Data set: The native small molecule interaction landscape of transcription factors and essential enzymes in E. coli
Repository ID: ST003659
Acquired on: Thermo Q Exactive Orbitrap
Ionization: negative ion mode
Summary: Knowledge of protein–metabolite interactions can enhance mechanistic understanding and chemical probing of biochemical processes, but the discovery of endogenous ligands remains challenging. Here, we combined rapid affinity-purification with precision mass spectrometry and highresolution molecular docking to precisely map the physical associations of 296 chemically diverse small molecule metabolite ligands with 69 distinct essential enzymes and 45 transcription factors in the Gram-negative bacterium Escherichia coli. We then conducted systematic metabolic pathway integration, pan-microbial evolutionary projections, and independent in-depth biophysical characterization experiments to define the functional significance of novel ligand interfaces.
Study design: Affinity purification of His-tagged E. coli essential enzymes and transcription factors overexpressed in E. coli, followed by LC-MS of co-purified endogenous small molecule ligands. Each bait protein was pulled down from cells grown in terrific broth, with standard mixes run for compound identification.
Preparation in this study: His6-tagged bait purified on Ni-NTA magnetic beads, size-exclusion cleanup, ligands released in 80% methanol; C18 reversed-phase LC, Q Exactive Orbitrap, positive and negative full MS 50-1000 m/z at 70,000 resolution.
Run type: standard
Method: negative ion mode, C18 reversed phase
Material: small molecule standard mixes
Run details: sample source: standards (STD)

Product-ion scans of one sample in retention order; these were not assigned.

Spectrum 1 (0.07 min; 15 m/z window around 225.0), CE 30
{53.4960 (2) 54.7383 (2) 57.1987 (2) 59.2886 (2) 70.9453 (2) 73.6193 (3) 88.6471 (2) 90.4860 (3) 94.9794 (4) 120.8944 (3) 126.5397 (3) 127.6474 (3) 150.9375 (3) 152.9334 (6) 168.9474 (5) 170.9431 (6) 178.9319 (34) 180.9120 (4) 180.9270 (5) 182.9542 (6) 194.9035 (7) 194.9282 (3) 196.9427 (100) 197.9431 (3) 198.9387 (18) 202.8874 (4) 224.9381 (11)}

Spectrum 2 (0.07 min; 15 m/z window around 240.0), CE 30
{66.9806 (17) 68.2206 (19) 77.1043 (15) 79.9559 (34) 91.7563 (20) 102.9873 (21) 107.6082 (16) 116.9274 (100) 118.9650 (17) 130.3851 (17) 130.9819 (36) 136.9307 (17) 146.9602 (49) 150.9143 (17) 158.9781 (18) 174.9552 (36) 178.9512 (24) 181.1588 (40) 194.9059 (33) 194.9262 (32) 196.9233 (23) 196.9421 (22) 204.9532 (22) 206.9301 (18) 206.9472 (20) 212.9376 (34) 216.9689 (21) 225.1493 (55)}

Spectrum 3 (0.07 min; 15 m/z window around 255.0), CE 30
{91.7556 (13) 91.8091 (11) 102.9875 (57) 104.9834 (21) 118.9649 (32) 120.9606 (31) 122.9499 (16) 130.9822 (36) 132.9781 (16) 146.9600 (100) 148.9559 (35) 164.9383 (14) 166.9348 (12) 174.9546 (63) 176.9547 (13) 192.9344 (12) 204.9514 (33) 210.9040 (61) 212.9005 (23) 219.8455 (19) 220.9288 (27) 221.8425 (23) 222.9241 (30) 232.9460 (56) 233.9487 (20) 234.9424 (14) 238.8994 (35) 255.2328 (37)}

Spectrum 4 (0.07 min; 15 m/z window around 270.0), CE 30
{64.2135 (2) 67.2837 (2) 95.8657 (3) 104.9831 (10) 106.9808 (3) 118.9648 (32) 120.9606 (3) 122.7776 (2) 126.6710 (2) 127.0404 (2) 130.9821 (9) 132.9791 (4) 136.9311 (6) 138.9273 (6) 140.9245 (2) 145.8995 (2) 146.9599 (100) 150.0411 (3) 158.9781 (4) 162.9090 (3) 164.9263 (6) 164.9388 (3) 174.9550 (57) 192.9338 (7) 220.9283 (14) 223.1642 (3) 234.9430 (3) 248.9233 (20)}

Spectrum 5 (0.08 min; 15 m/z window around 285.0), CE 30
{54.3611 (3) 57.2247 (3) 57.8599 (3) 59.8809 (3) 62.2991 (3) 71.6798 (3) 76.7319 (3) 91.7557 (6) 102.9875 (15) 107.5036 (3) 118.9651 (19) 120.9604 (31) 130.9823 (62) 131.9839 (11) 132.9805 (11) 146.9600 (100) 148.9558 (19) 153.4737 (4) 158.3324 (3) 158.9773 (22) 159.9785 (6) 160.9759 (6) 171.8098 (4) 174.9549 (82) 222.9245 (4) 241.1450 (3) 250.9205 (10) 278.9147 (4)}

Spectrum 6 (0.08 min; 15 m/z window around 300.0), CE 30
{118.9649 (15) 136.9310 (4) 146.9600 (100) 147.9637 (2) 164.9265 (2) 174.9550 (81) 175.9594 (3) 248.9235 (3) 299.0952 (2)}

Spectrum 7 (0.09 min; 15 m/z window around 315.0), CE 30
{53.3808 (14) 54.3780 (16) 91.7555 (28) 109.2269 (20) 118.9653 (47) 127.3320 (23) 137.3340 (20) 146.9604 (100) 150.9534 (32) 174.9551 (84) 222.9218 (19) 279.9769 (24) 298.6808 (26) 309.5645 (22) 313.1111 (33) 314.4153 (28)}

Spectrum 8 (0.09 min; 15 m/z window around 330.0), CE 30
{66.3509 (28) 67.6882 (28) 72.7955 (34) 91.7563 (54) 112.9441 (32) 118.0157 (37) 146.9601 (100) 174.9552 (57)}

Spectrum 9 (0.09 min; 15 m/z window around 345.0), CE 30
{54.4988 (36) 62.6497 (35) 64.7938 (34) 65.5482 (34) 67.6006 (33) 67.7262 (34) 71.3603 (35) 73.6485 (37) 75.0949 (36) 78.7481 (37) 92.3960 (39) 100.5481 (35) 111.2854 (40) 114.2531 (39) 116.8929 (38) 146.9599 (100) 174.9555 (52) 180.9655 (94) 182.9637 (48) 201.9884 (43) 220.9279 (84) 240.3725 (45) 266.9344 (86) 282.9308 (71) 299.4774 (45) 310.9244 (75) 341.1410 (57)}

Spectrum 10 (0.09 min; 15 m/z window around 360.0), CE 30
{99.2453 (39) 100.6764 (39) 104.2780 (38) 146.9603 (66) 184.9246 (42) 196.9428 (47) 206.9461 (50) 218.1173 (42) 229.5639 (47) 236.9058 (45) 264.9004 (85) 270.9887 (42) 326.9011 (100)}

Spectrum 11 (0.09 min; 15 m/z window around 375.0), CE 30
{52.7949 (22) 54.3036 (22) 56.7309 (22) 58.0450 (24) 60.4488 (21) 66.6084 (24) 83.6642 (36) 92.2382 (23) 120.9611 (41) 146.9603 (100) 166.3280 (28) 174.9550 (77) 194.9282 (63) 222.9246 (93) 250.9185 (35) 251.2826 (32)}

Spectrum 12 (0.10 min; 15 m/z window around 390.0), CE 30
{90.1549 (19) 118.9651 (37) 120.9603 (34) 122.5447 (20) 124.0287 (20) 130.9824 (36) 146.9602 (100) 148.9562 (45) 150.8267 (20) 174.9551 (92) 232.9460 (26) 262.9391 (28) 313.1392 (21)}

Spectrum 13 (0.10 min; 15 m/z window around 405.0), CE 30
{53.9313 (10) 60.7340 (11) 68.7247 (10) 73.4752 (11) 110.7621 (11) 118.9649 (14) 120.9609 (45) 138.6133 (12) 146.9599 (100) 148.9558 (64) 164.9262 (15) 174.9549 (87) 220.9285 (15) 222.9246 (26) 247.9067 (15) 248.9227 (13) 250.9197 (36) 257.5197 (13) 276.9184 (15) 278.9149 (44) 380.5039 (12) 384.1313 (13)}

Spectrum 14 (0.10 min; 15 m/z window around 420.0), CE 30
{53.1800 (11) 64.9688 (13) 71.9269 (11) 74.0171 (13) 77.4649 (12) 80.7977 (12) 81.3752 (13) 91.7615 (28) 96.7038 (13) 103.9462 (12) 123.2972 (13) 124.7406 (12) 130.9822 (17) 146.9600 (82) 174.9549 (100) 185.1968 (14) 219.8308 (17) 304.9143 (20) 369.1833 (15)}

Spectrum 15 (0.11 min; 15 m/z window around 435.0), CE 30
{52.6373 (7) 60.3669 (7) 80.2930 (7) 100.0469 (9) 109.8599 (7) 146.9599 (80) 158.7729 (8) 174.9552 (100) 204.0442 (8) 240.9820 (9) 264.9018 (15) 284.5535 (10) 287.6491 (9) 297.2294 (9) 302.9842 (9) 304.9138 (14) 313.5753 (8) 382.8613 (15)}

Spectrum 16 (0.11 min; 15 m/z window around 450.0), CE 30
{78.6040 (26) 106.6733 (34) 130.9836 (34) 146.2736 (34) 146.9604 (77) 154.6340 (31) 174.9554 (100) 273.6227 (33) 362.5850 (41)}

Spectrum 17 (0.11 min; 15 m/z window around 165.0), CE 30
{68.9942 (11) 86.9922 (5) 102.9872 (68) 103.9880 (12) 104.9849 (16) 108.9361 (7) 114.9327 (4) 116.9271 (100) 117.9271 (13) 118.9254 (3) 118.9646 (12) 121.0282 (3) 126.8799 (4) 130.9822 (82) 131.9832 (13) 132.9799 (21) 136.9309 (42) 138.9279 (14) 141.9274 (4) 142.9235 (14) 146.9598 (5) 154.9464 (12) 159.9380 (3) 160.8409 (7) 160.9343 (13) 162.8382 (8) 163.8391 (9) 164.8360 (5)}

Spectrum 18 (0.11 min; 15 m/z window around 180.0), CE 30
{118.9649 (57) 125.0960 (4) 146.9600 (100) 147.9635 (2) 150.9528 (3) 154.9462 (7) 174.9548 (7)}

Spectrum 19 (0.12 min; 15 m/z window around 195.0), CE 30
{63.3574 (3) 72.5533 (4) 87.0077 (4) 98.9229 (4) 102.9471 (4) 111.0803 (7) 116.9270 (5) 121.6174 (5) 132.0771 (4) 135.0444 (6) 139.1116 (100) 140.1153 (9) 150.9139 (4) 160.9755 (12) 170.9373 (6) 172.8851 (9) 183.0109 (5) 183.1015 (46) 194.9051 (8)}

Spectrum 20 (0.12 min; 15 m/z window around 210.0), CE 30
{60.8699 (3) 62.7369 (3) 64.1380 (3) 70.9770 (4) 75.0072 (4) 87.0076 (3) 98.6541 (3) 118.9650 (6) 134.9593 (8) 142.9239 (4) 144.0082 (7) 146.9598 (7) 147.6939 (4) 152.9704 (13) 154.9658 (4) 160.9344 (4) 162.9547 (12) 177.9020 (17) 180.9650 (100) 181.9658 (20) 182.9620 (26) 186.9139 (8) 207.0115 (8) 208.9613 (4)}

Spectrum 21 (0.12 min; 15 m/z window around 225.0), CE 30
{56.4026 (2) 57.3776 (2) 65.1046 (3) 74.7845 (3) 79.9558 (4) 91.7611 (3) 94.9791 (6) 118.9645 (5) 120.9606 (3) 150.9363 (4) 166.9088 (3) 167.1204 (3) 168.9478 (8) 170.9430 (7) 178.9319 (33) 180.9120 (3) 180.9275 (5) 182.9545 (6) 194.9031 (6) 196.9427 (100) 197.9447 (6) 198.9395 (12) 200.9351 (4) 202.8861 (6) 204.9517 (4) 219.3477 (3) 224.9376 (11)}

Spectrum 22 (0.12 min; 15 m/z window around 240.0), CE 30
{54.0055 (13) 54.5618 (12) 66.1482 (13) 69.4488 (17) 79.9558 (16) 88.1110 (17) 109.4679 (17) 116.9272 (100) 118.9652 (28) 130.9823 (18) 135.4610 (16) 136.9306 (17) 142.9242 (15) 146.9600 (53) 153.9126 (22) 174.9553 (43) 176.9550 (17) 181.1589 (56) 186.0442 (19) 190.4990 (16) 194.9060 (30) 194.9259 (28) 206.9469 (36) 216.9698 (20) 225.1488 (85)}

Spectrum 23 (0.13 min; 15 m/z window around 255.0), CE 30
{91.7611 (9) 102.9872 (51) 104.9827 (26) 106.6222 (9) 118.9648 (44) 120.9530 (10) 120.9607 (37) 130.9819 (46) 132.9778 (10) 137.9711 (9) 146.9598 (100) 148.9564 (19) 174.9541 (52) 192.9338 (15) 194.9290 (14) 196.6933 (9) 204.9513 (34) 210.9037 (50) 212.8991 (17) 219.8453 (12) 220.9286 (24) 222.9236 (32) 232.9461 (62) 233.9471 (11) 234.9429 (12) 238.8990 (32) 248.9228 (13) 255.2330 (26)}

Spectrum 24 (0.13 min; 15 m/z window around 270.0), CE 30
{51.5424 (3) 63.6664 (3) 64.2569 (2) 69.4702 (2) 75.4629 (3) 85.6068 (3) 86.4498 (3) 86.7535 (3) 104.9833 (6) 105.9838 (3) 106.9806 (3) 118.9650 (36) 125.0713 (3) 130.9825 (9) 132.9783 (6) 136.9312 (6) 138.9272 (5) 146.9599 (100) 152.3559 (3) 158.9770 (4) 164.9265 (6) 164.9386 (5) 174.9549 (62) 192.9333 (11) 218.9129 (4) 220.9279 (17) 243.0544 (5) 248.9236 (22)}

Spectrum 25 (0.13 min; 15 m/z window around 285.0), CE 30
{62.1000 (3) 74.7735 (3) 78.9393 (3) 97.8503 (3) 102.9871 (13) 114.8230 (3) 118.9646 (17) 120.9607 (41) 130.9822 (57) 131.7814 (3) 131.9835 (4) 132.9799 (8) 146.9599 (100) 147.9628 (4) 148.9556 (30) 158.9775 (24) 159.9791 (4) 160.9756 (10) 164.9259 (4) 170.4944 (3) 174.9549 (83) 194.9296 (5) 198.1444 (4) 223.2049 (4) 250.9199 (7) 257.0693 (7) 260.9404 (4) 278.9144 (7)}

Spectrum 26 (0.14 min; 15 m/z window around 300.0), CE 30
{118.9649 (15) 136.9312 (3) 146.9599 (100) 147.9636 (3) 164.9265 (4) 174.9550 (79) 175.9584 (3)}

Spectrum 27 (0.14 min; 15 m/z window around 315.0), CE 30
{55.3425 (19) 61.9901 (17) 79.8243 (17) 96.0761 (22) 118.9648 (25) 123.0190 (21) 146.9600 (100) 150.9532 (26) 174.9551 (66) 206.5260 (20) 219.9317 (17) 296.3663 (23) 313.1111 (33)}

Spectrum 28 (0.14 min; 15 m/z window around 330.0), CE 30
{54.2395 (31) 62.5184 (34) 91.7618 (39) 121.9400 (41) 124.1072 (36) 137.5124 (42) 137.7993 (37) 146.9605 (100) 239.9031 (42) 261.4135 (40) 327.1211 (63)}

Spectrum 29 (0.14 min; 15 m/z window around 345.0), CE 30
{56.7881 (39) 94.8916 (37) 115.2550 (41) 118.9648 (37) 125.1037 (45) 146.9602 (100) 180.9645 (75) 264.9189 (52) 269.1032 (42) 282.9293 (48) 288.5870 (49) 310.9237 (98)}

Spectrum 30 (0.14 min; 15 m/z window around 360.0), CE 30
{51.5273 (26) 52.9035 (26) 53.2538 (24) 90.2282 (30) 100.3968 (38) 104.9832 (35) 109.1451 (30) 118.9651 (37) 146.5598 (34) 146.9599 (78) 164.6841 (28) 174.9550 (70) 180.6372 (32) 196.9434 (64) 198.9919 (29) 206.9465 (57) 214.2049 (31) 222.1849 (31) 236.9059 (100) 264.9020 (77) 280.8970 (62) 306.9154 (48) 326.9017 (73)}

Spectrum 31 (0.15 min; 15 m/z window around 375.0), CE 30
{66.4140 (33) 69.0346 (33) 86.0092 (46) 91.7548 (72) 103.7820 (42) 118.9645 (41) 145.6130 (43) 146.9598 (87) 148.9557 (100) 174.9547 (75) 180.7278 (43) 222.9243 (78) 250.9187 (60)}

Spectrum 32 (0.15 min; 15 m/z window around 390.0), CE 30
{56.4219 (16) 66.6586 (15) 75.5661 (17) 84.8378 (18) 102.9873 (24) 104.9831 (20) 127.1651 (20) 130.9827 (37) 132.9782 (46) 145.9232 (17) 146.9598 (100) 148.9556 (28) 170.4978 (19) 174.9554 (59) 206.9468 (19) 232.9455 (22) 271.5563 (18)}

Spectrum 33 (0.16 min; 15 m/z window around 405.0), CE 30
{50.7511 (7) 65.9410 (9) 83.9819 (11) 84.2933 (12) 91.7553 (13) 101.4237 (10) 113.0454 (10) 118.9650 (15) 119.2404 (13) 120.8171 (10) 120.9606 (24) 125.8971 (11) 146.9599 (100) 148.9562 (56) 158.9778 (13) 164.9266 (16) 174.9550 (87) 220.9300 (13) 222.9238 (18) 248.9228 (13) 250.9191 (13) 276.9196 (19) 278.9146 (26)}

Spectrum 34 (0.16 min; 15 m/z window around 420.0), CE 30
{53.8900 (11) 84.0808 (12) 86.1877 (12) 91.7617 (23) 91.9110 (13) 105.6473 (14) 115.3521 (15) 130.9821 (19) 136.9309 (25) 146.9601 (100) 164.9257 (18) 174.9547 (98) 182.7638 (14) 208.5852 (14) 226.9370 (12) 268.3166 (14) 329.7383 (15) 366.8823 (17) 411.4368 (15)}

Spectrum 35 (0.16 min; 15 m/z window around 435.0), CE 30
{53.6299 (9) 71.2839 (7) 76.9657 (8) 81.3501 (10) 87.0323 (8) 91.3711 (8) 91.7621 (16) 118.0820 (8) 119.6656 (8) 125.7964 (9) 146.9598 (100) 174.9549 (88) 228.3606 (9) 240.6255 (10) 304.9142 (21) 382.8616 (13) 410.8541 (12) 427.4875 (10)}

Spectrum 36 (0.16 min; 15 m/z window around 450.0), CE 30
{53.3390 (33) 55.9687 (42) 72.2984 (48) 94.4381 (44) 146.9598 (92) 174.9550 (100) 183.5634 (48) 341.8652 (52) 347.7514 (49) 401.4301 (55)}

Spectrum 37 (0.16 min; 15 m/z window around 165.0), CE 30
{68.9943 (8) 86.9924 (4) 95.0124 (3) 102.9873 (63) 103.9881 (11) 104.9849 (13) 108.9360 (5) 114.9325 (3) 116.9271 (100) 117.9271 (11) 118.9648 (12) 130.9823 (68) 131.9830 (11) 132.9799 (19) 136.9309 (32) 138.9279 (13) 141.9271 (4) 142.9237 (15) 146.9599 (5) 150.0308 (3) 154.9459 (9) 159.9382 (4) 160.8410 (5) 160.9345 (11) 162.8382 (8) 163.8391 (9) 164.8363 (4) 164.9264 (4)}

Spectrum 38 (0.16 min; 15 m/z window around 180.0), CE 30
{118.9649 (55) 125.0957 (5) 146.9599 (100) 147.9632 (2) 150.9529 (3) 154.9461 (6) 174.9548 (6)}

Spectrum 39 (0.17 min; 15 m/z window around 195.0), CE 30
{57.0331 (9) 60.8582 (3) 61.6407 (3) 61.7073 (3) 61.9867 (5) 71.0122 (4) 75.0072 (6) 90.8972 (3) 116.9270 (6) 134.6864 (4) 135.0439 (7) 139.1115 (100) 140.1147 (12) 160.9754 (7) 170.9363 (7) 172.8846 (10) 183.1017 (32) 184.9904 (4) 194.9061 (5) 195.0496 (6)}

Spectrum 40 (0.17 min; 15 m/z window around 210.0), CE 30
{65.7581 (3) 78.9395 (3) 79.9558 (6) 82.0623 (3) 104.6788 (4) 118.9642 (9) 134.9590 (9) 142.9238 (5) 143.0486 (5) 144.0078 (11) 146.9597 (9) 152.9701 (14) 155.2941 (4) 162.9545 (9) 163.9550 (3) 168.6845 (4) 168.9032 (6) 177.9024 (14) 180.9649 (100) 181.9664 (18) 182.9621 (22) 183.9626 (4) 186.9140 (14) 207.0126 (4) 208.9599 (7)}

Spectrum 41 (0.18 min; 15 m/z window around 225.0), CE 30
{66.9433 (2) 69.6592 (2) 70.8358 (2) 79.9560 (3) 94.1125 (3) 94.9794 (3) 96.9752 (2) 116.9272 (3) 126.7662 (3) 138.9639 (3) 146.9599 (3) 150.9370 (3) 152.9333 (3) 164.9383 (3) 168.9481 (6) 170.9433 (6) 178.9319 (31) 180.9128 (4) 180.9283 (7) 182.9533 (4) 184.8762 (5) 194.9024 (4) 196.9426 (100) 197.9429 (5) 198.9379 (15) 204.9503 (3) 224.3400 (3) 224.9376 (10)}

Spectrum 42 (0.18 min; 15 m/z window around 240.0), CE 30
{50.9631 (13) 59.5230 (14) 77.3443 (14) 79.9564 (17) 92.9574 (16) 102.9871 (23) 104.9834 (19) 116.9271 (100) 117.9275 (19) 124.5953 (14) 125.5239 (16) 130.9824 (27) 136.9310 (22) 146.9605 (45) 172.8846 (24) 174.9553 (35) 181.1577 (32) 194.9054 (55) 194.9267 (23) 196.9420 (20) 206.9462 (21) 225.1489 (71) 227.2551 (17) 238.4290 (16)}

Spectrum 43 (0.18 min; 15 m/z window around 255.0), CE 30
{58.2991 (9) 98.8468 (11) 102.9873 (64) 104.9834 (21) 107.1745 (9) 118.9645 (57) 120.9604 (37) 122.9495 (10) 130.9825 (74) 132.9785 (21) 146.9598 (100) 148.9557 (25) 171.7592 (11) 174.9552 (49) 192.9337 (25) 194.0093 (11) 194.9288 (20) 204.9510 (41) 210.9045 (54) 212.9000 (35) 219.8461 (11) 220.9290 (42) 221.8418 (13) 222.9242 (26) 232.9465 (68) 238.9001 (33) 248.9234 (10) 255.2333 (26)}

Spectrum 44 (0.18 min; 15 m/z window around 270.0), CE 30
{51.0806 (2) 52.2322 (2) 65.4461 (3) 104.9833 (9) 105.5134 (3) 112.8557 (3) 118.9649 (30) 120.6321 (3) 130.9823 (6) 132.9793 (5) 136.8541 (4) 136.9310 (10) 146.9599 (100) 158.9778 (6) 164.9261 (6) 164.9382 (4) 166.9237 (4) 174.9550 (67) 192.9333 (5) 220.4216 (3) 220.9285 (15) 248.9236 (27)}

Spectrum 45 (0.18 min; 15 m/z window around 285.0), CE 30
{53.1041 (4) 53.2151 (4) 58.8092 (3) 61.9201 (3) 76.4249 (4) 80.7497 (4) 93.8489 (4) 102.9873 (17) 118.9649 (18) 120.9604 (32) 130.9823 (43) 131.9830 (8) 132.9800 (7) 146.9599 (100) 148.9556 (23) 157.0871 (4) 157.1222 (5) 158.9775 (22) 160.9754 (5) 164.9264 (6) 166.9343 (4) 172.9897 (4) 174.9550 (77) 192.9339 (5) 222.9239 (7) 250.9188 (13) 278.9136 (7) 285.0682 (6)}

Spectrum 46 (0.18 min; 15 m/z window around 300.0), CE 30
{118.9648 (16) 136.9312 (4) 146.9599 (100) 147.9635 (3) 164.9263 (4) 174.9549 (69) 175.9587 (3) 220.9278 (2)}

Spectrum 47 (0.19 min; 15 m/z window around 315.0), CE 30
{57.8579 (21) 90.4162 (19) 91.7623 (29) 99.6946 (21) 113.9569 (23) 118.9652 (27) 144.1126 (22) 146.9599 (100) 174.9553 (61) 183.0119 (23) 208.6140 (22) 228.0637 (25) 236.9071 (43) 301.6999 (26) 309.1108 (22)}

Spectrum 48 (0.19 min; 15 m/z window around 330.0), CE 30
{52.1142 (31) 55.4299 (30) 63.3427 (31) 81.7965 (32) 86.4119 (32) 95.5623 (31) 100.3988 (33) 110.5900 (32) 125.4439 (32) 146.9604 (100) 174.9552 (41)}

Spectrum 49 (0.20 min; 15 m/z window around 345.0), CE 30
{51.2800 (32) 53.6418 (32) 54.4492 (35) 57.1635 (34) 58.3182 (32) 63.2065 (37) 68.1594 (37) 74.7877 (38) 83.5277 (42) 84.8091 (48) 91.7555 (71) 105.4818 (40) 109.1371 (39) 146.9601 (89) 180.9653 (100) 181.6187 (60) 220.9285 (79) 224.0120 (42) 242.5276 (39) 262.1316 (48) 266.9341 (91) 310.9236 (74)}

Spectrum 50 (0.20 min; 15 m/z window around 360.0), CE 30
{62.2806 (39) 66.5205 (48) 74.1544 (49) 100.8259 (40) 109.0173 (44) 146.9598 (95) 169.4390 (46) 197.2186 (53) 206.9479 (54) 234.4643 (45) 236.9066 (96) 264.8987 (100) 326.9026 (90)}

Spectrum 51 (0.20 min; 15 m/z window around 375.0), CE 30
{60.9065 (26) 62.4625 (24) 82.3848 (28) 93.0448 (28) 93.7659 (31) 103.5216 (30) 136.9310 (37) 146.9601 (93) 148.9557 (91) 174.9553 (100) 194.5943 (30) 222.9252 (72) 239.8805 (31) 250.9192 (60)}
